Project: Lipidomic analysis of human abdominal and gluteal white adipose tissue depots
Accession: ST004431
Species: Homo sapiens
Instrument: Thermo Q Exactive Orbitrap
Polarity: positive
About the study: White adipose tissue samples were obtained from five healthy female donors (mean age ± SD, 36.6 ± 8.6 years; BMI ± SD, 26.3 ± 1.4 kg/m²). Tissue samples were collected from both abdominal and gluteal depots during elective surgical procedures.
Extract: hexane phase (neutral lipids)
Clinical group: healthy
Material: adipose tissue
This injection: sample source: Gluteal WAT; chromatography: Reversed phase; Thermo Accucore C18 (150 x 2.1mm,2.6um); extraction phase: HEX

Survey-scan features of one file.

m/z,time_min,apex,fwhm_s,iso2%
262.8886,6.15,7.5e4,80,-
255.1961,6.15,6.4e4,40,-
372.0667,6.15,6.0e4,21,-
457.2727,6.19,5.2e5,53,-
454.4633,6.19,1.0e5,16,-
269.1754,6.19,6.1e4,16,-
476.3542,6.24,3.3e5,8,-
437.4366,6.24,7.8e4,16,-
308.2802,6.24,7.2e4,16,-
376.3158,6.28,5.8e5,16,-
596.5110,6.28,3.8e5,53,-
751.6225,6.28,2.6e5,24,-
354.3012,6.28,2.6e5,13,-
464.3750,6.33,1.5e6,51,6
801.5546,6.33,3.6e5,11,-
822.4839,6.33,2.4e5,11,-
546.4379,6.33,9.5e4,59,-
565.4061,6.37,9.9e5,13,-
432.3012,6.37,7.1e5,11,-
324.3269,6.37,1.3e5,61,-
552.4848,6.41,3.8e5,56,-
656.5107,6.41,1.4e5,32,-
552.3937,6.41,7.0e4,29,-
525.3119,6.46,1.5e6,11,-
423.3271,6.46,3.3e5,13,-
551.3939,6.46,1.1e5,27,-
259.1332,6.46,1.0e5,210,-
450.3380,6.50,9.9e5,8,-
472.3200,6.50,5.8e5,8,-
257.1002,6.50,1.2e5,119,-
365.2785,6.50,1.0e5,56,-
879.7473,6.50,7.8e4,56,-
686.4977,6.50,7.1e4,56,-
386.4003,6.55,1.1e5,27,-
683.3687,6.55,8.9e4,61,-
780.6719,6.55,8.1e4,53,-
322.2726,6.55,7.0e4,45,-
508.4587,6.59,3.7e5,50,-
293.1749,6.59,8.1e4,69,-
716.5310,6.59,7.5e4,19,-
